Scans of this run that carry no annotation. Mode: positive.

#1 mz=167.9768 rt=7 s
# 5 to 25%
154.9688 150.0264 146.9605 144.9613 139.9820 134.9769 130.9816 128.9506 121.0281 114.9709 98.9560 80.9449
# over 25%
149.0230 116.9659

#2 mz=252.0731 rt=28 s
# up to 5%
128.9469 124.9554
# 5 to 25%
145.9612 143.9651 98.9555 80.9451
# over 25%
144.9609 126.9502 116.9660

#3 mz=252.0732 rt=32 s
# up to 5%
127.9518 124.9551
# 5 to 25%
145.9609 143.9644 142.9656 125.9542 98.9557 80.9450
# over 25%
144.9609 126.9506 116.9660

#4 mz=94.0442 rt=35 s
# up to 5%
83.0380 69.0269 62.0241
# 5 to 25%
89.0398 82.0136 81.0334 77.0084 72.0281 58.9979
# over 25%
80.0345 71.0292

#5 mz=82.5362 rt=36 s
# 5 to 25%
58.9982
# over 25%
80.0345 71.0292

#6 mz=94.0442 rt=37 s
# 5 to 25%
90.0389 89.0399 81.0335 72.0279
# over 25%
80.0345 77.0083 71.0292 58.9979

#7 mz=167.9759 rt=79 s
# 5 to 25%
150.0264 146.0295 144.9603 139.9821 121.0280 120.0806 116.9657 80.9449
# over 25%
149.0230

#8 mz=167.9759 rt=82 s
# up to 5%
146.0298 120.0807
# 5 to 25%
150.0264 144.9606 139.9813 121.0280 116.9658 80.9450
# over 25%
149.0228

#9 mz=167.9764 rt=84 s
# up to 5%
146.0294
# 5 to 25%
150.0267 144.9611 139.9821 121.0281 116.9660 80.9451
# over 25%
149.0232

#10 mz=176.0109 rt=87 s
# up to 5%
176.0137 134.9873
# 5 to 25%
152.9977 148.0188 143.0130 130.0081 78.9972
# over 25%
125.0028 116.9763 106.9919 97.0079

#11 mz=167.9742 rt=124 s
# up to 5%
146.0304 134.9762
# 5 to 25%
150.0264 144.9611 139.9821 121.0284 98.9555 80.9451
# over 25%
149.0231 116.9660

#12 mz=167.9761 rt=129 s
# up to 5%
146.0294 134.9765 126.9502
# 5 to 25%
150.0263 144.9603 139.9815 121.0282 116.9657 98.9556 80.9449
# over 25%
149.0229

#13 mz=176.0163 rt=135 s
# up to 5%
120.0248
# 5 to 25%
152.9974 148.0188 143.0137 78.9973
# over 25%
125.0026 116.9760 106.9918 97.0076

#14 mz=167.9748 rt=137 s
# up to 5%
167.9767 154.9686 134.9762
# 5 to 25%
150.0266 146.0293 144.9605 139.9818 121.0287 98.9558 80.9449
# over 25%
149.0231 116.9659

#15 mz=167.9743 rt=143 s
# up to 5%
126.9510 114.9713 65.0384
# 5 to 25%
167.9766 154.9689 150.0266 144.9615 139.9818 134.9767 121.0284 98.9561 80.9450
# over 25%
149.0232 116.9663

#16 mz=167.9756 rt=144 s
# up to 5%
167.9759 134.9760 126.9502
# 5 to 25%
154.9685 150.0261 146.0285 144.9604 139.9814 121.0279 98.9556 80.9449
# over 25%
149.0230 116.9656

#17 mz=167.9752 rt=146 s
# up to 5%
167.9766 134.9767 126.9501
# 5 to 25%
154.9690 150.0265 144.9607 139.9822 121.0283 98.9552 80.9446
# over 25%
149.0232 116.9661

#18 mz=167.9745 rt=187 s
# 5 to 25%
167.9772 154.9687 150.0265 144.9613 134.9766 126.9508 121.0284 115.9701 114.9711 98.9553
# over 25%
149.0233 139.9820 116.9665 80.9450

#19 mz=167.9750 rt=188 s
# 5 to 25%
167.9764 154.9685 150.0263 146.9617 146.0295 144.9606 134.9768 126.9507 121.0285 98.9557
# over 25%
149.0232 139.9821 116.9659 80.9451

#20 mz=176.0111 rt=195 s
# 5 to 25%
152.9966 148.0180 143.0128 130.0077 78.9968
# over 25%
125.0023 116.9762 106.9918 97.0078

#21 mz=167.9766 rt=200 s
# 5 to 25%
167.9775 154.9696 150.0262 136.9463 134.9770 126.9509 121.0282 114.9710 98.9557
# over 25%
149.0232 144.9611 139.9819 116.9663 80.9450

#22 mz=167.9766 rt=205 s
# 5 to 25%
167.9770 154.9690 150.0267 146.0292 134.9766 126.9502 121.0284 114.9714 98.9554
# over 25%
149.0232 144.9611 139.9821 116.9660 80.9449

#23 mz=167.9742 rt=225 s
# up to 5%
117.9660 114.9710
# 5 to 25%
167.9769 154.9690 150.0269 144.9609 134.9766 126.9501 121.0284 98.9556 80.9451
# over 25%
149.0230 139.9817 116.9662

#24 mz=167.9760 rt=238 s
# 5 to 25%
167.9766 154.9691 150.0258 144.9609 139.9819 134.9764 126.9500 121.0282 98.9558 80.9451
# over 25%
149.0232 116.9660

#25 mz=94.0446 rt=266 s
# 5 to 25%
91.9905 55.0545
# over 25%
67.0531 53.0392

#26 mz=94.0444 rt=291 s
# over 25%
77.0379 65.0391 56.9652

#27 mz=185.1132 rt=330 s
# 5 to 25%
153.0254 151.0253 141.9781 132.9788 121.0048 111.9989 102.9945 98.0018 97.9681 93.9890 84.9594
# over 25%
149.0238 139.0152 130.0101

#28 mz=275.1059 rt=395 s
# 5 to 25%
255.0080 236.0102 231.9344 216.9977 208.9608 204.9981 183.0500 149.0220 57.0702
# over 25%
273.1664 253.0199 235.0087 213.9234 211.0185

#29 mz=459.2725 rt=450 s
# 5 to 25%
459.2744 297.1340 281.1393 279.1237 263.1287 241.0008 222.0650 155.0193 91.0544
# over 25%
299.1493 171.0135 153.0032 137.0083 121.0136

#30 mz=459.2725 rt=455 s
# 5 to 25%
459.2751 315.1440 297.1337 281.1389 263.1285 222.0641 172.0148 155.0186 153.0040 91.0543
# over 25%
299.1491 171.0142 137.0084 121.0136

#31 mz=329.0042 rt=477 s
# up to 5%
149.0226
# 5 to 25%
259.0142 222.9916 215.0239 204.9825 116.9951
# over 25%
241.0020 98.9845

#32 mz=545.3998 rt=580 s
# up to 5%
212.0013 62.9817
# over 25%
545.4025 210.9977

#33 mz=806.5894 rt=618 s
# up to 5%
804.5754 701.5162 520.3616 504.3648 502.3522 473.2825 399.0053 310.9230 275.2050 210.9967 177.1129 89.0609
# 5 to 25%
184.0735
# over 25%
806.5945

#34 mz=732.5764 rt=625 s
# up to 5%
627.4934 478.3510 401.0091 400.0102 233.9833 210.9977 184.0733 133.0866 89.0597
# 5 to 25%
730.5619 399.0072 250.9904 232.9799
# over 25%
732.5776

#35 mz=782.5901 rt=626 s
# up to 5%
780.5783 523.4722 522.3826 504.3664 496.3674 478.3527 313.2742 285.2417 210.9973 184.0736 144.1014 100.1128
# over 25%
782.5944

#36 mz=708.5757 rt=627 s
# 5 to 25%
706.5609
# over 25%
708.5782 210.9977

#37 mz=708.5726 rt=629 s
# up to 5%
212.0012
# 5 to 25%
706.5622
# over 25%
708.5779 210.9978

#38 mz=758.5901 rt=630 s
# up to 5%
653.5104 454.3545 210.9977 133.0854 89.0589 45.0347
# 5 to 25%
756.5778 184.0732
# over 25%
758.5939

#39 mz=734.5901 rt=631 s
# up to 5%
399.0070 250.9896 210.9977 184.0745 89.0599
# 5 to 25%
232.9803
# over 25%
734.5936 732.5784

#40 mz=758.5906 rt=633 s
# up to 5%
756.5824 653.5164 502.3479 474.3793 454.3521 406.3299 333.2425 210.9973 177.1125 161.1321 133.0857 89.0598
# 5 to 25%
184.0730
# over 25%
758.5933

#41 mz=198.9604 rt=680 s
# up to 5%
154.9522 64.0145 46.9953
# 5 to 25%
196.9626 183.9374 156.9503 103.0213 73.0285
# over 25%
198.9609 108.9469 106.9491 61.0108

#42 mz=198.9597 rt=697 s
# up to 5%
183.9375 156.9507 154.9520 73.0279
# 5 to 25%
196.9628 103.0210 63.0068 46.9954
# over 25%
198.9605 108.9470 106.9492 61.0109

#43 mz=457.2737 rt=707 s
# up to 5%
415.3195 413.2676 313.1624 293.1693 210.9969 189.0156
# over 25%
457.2776

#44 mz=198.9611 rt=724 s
# up to 5%
46.9953
# 5 to 25%
156.9504 154.9521 103.0220 73.0285
# over 25%
198.9610 196.9628 108.9470 106.9492 62.0186 61.0108

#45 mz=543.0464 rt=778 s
# up to 5%
177.1115 62.9816
# 5 to 25%
133.0857 89.0595
# over 25%
210.9973

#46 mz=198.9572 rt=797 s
# up to 5%
71.0487
# 5 to 25%
196.9630 156.9507 154.9520 103.0211 73.0281 46.9952
# over 25%
108.9470 106.9491 62.0185 61.0107

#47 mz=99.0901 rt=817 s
# up to 5%
45.0608
# 5 to 25%
72.0813 55.0548
# over 25%
59.0607

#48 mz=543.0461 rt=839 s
# 5 to 25%
212.0008 133.0855 89.0596 62.9816
# over 25%
210.9976

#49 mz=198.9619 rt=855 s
# up to 5%
183.9382 63.0065
# 5 to 25%
196.9628 156.9495 154.9528 103.0213 73.0284 46.9954
# over 25%
198.9612 108.9470 106.9491 61.0108

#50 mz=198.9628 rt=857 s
# up to 5%
154.9525 73.0286
# 5 to 25%
196.9628 156.9504 46.9955
# over 25%
198.9608 108.9470 106.9492 61.0108

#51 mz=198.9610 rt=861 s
# up to 5%
73.0282
# 5 to 25%
156.9499 154.9523 103.0215
# over 25%
198.9606 196.9630 108.9470 106.9492 61.0108

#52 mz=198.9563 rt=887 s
# up to 5%
73.0290 63.0065
# 5 to 25%
196.9622 156.9495 154.9518 103.0210 46.9954
# over 25%
108.9467 106.9489 61.0107

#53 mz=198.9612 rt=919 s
# up to 5%
64.0146
# 5 to 25%
196.9629 156.9510 154.9522 103.0211 73.0282 46.9952
# over 25%
198.9611 108.9471 106.9493 62.0185 61.0108

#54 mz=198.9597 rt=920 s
# up to 5%
156.9503 46.9957
# 5 to 25%
196.9629 154.9524 73.0283
# over 25%
198.9609 108.9471 106.9492 62.0186 61.0108

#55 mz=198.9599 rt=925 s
# up to 5%
46.9951
# 5 to 25%
196.9625 156.9504 154.9523 103.0214 73.0282
# over 25%
198.9606 108.9469 106.9489 61.0107

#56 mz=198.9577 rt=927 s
# up to 5%
63.0064
# 5 to 25%
156.9501 154.9529 103.0212 73.0284 46.9952
# over 25%
198.9607 196.9632 108.9471 106.9492 61.0107

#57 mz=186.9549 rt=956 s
# up to 5%
84.9597
# 5 to 25%
167.0333 130.0101 121.0282 111.9998 102.9941
# over 25%
149.0232 139.0152

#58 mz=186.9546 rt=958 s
# up to 5%
116.0121
# 5 to 25%
167.0339 165.9825 121.0047 111.9998 102.9943 93.9891 84.9596 56.9652
# over 25%
149.0233 139.0152 130.0101

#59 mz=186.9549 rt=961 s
# up to 5%
167.0340 166.0284 142.9662 137.9854 116.0128 93.9883
# 5 to 25%
165.9813 121.0045 111.9995 102.9943 84.9599
# over 25%
149.0230 139.0146 130.0098

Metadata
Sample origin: Taonia atomaria
Acquired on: LCMS-qTOF
Preparation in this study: Algal surface extracted for 5 seconds with methanol; analysed by LC-qTOF mass spectrometry.
Sample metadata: extract: methanol, 5 s surface rinse; material: algal surface extract
Project: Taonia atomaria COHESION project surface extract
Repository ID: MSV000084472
